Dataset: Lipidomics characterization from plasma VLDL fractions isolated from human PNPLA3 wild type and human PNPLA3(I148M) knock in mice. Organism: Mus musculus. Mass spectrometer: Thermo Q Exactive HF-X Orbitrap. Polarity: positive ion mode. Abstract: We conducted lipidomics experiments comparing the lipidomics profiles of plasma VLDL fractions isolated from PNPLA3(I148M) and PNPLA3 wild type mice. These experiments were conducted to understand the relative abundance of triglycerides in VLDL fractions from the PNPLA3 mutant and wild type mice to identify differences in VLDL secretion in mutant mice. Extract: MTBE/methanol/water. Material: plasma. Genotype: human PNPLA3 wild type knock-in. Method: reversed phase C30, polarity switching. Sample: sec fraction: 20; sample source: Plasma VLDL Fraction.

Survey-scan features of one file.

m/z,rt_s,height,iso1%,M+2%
876.8015,1373,1.7e5,-,-
243.1705,1373,1.5e5,-,-
212.1394,1373,1.4e5,-,-
227.1003,1374,3.7e5,-,-
992.9020,1374,3.2e5,71,-
1100.0938,1374,2.0e5,-,-
262.0504,1374,2.0e5,-,-
986.8970,1375,2.5e5,-,-
329.1936,1375,1.9e5,-,-
311.2561,1375,1.5e5,-,-
408.3323,1376,2.0e5,-,-
258.1562,1376,1.8e5,-,-
295.1513,1376,1.5e5,-,-
1077.1620,1377,2.1e5,-,-
1014.9998,1377,1.9e5,-,-
806.8150,1377,1.6e5,-,-
271.1765,1377,1.4e5,-,-
337.2343,1378,1.8e5,-,-
329.0051,1378,1.6e5,-,-
228.1457,1378,1.4e5,-,-
383.3675,1378,2.7e5,-,-
878.8549,1378,2.0e5,-,-
255.1449,1378,1.6e5,-,-
293.1970,1378,1.3e5,-,-
466.3770,1379,2.1e5,-,-
430.3644,1379,2.0e5,-,-
547.2890,1379,1.5e5,-,-
642.6201,1380,2.1e5,-,-
222.1349,1380,1.6e5,-,-
252.1085,1380,1.4e5,-,-
309.1305,1381,2.5e5,-,-
291.2539,1381,1.9e5,-,-
227.1867,1381,1.8e5,-,-
302.2338,1381,1.5e5,-,-
830.8032,1381,1.4e5,-,-
329.1569,1381,1.3e5,-,-
966.8858,1382,3.9e5,-,-
1071.9408,1382,2.3e5,-,-
323.1825,1382,1.5e5,-,-
589.6033,1382,1.5e5,-,-
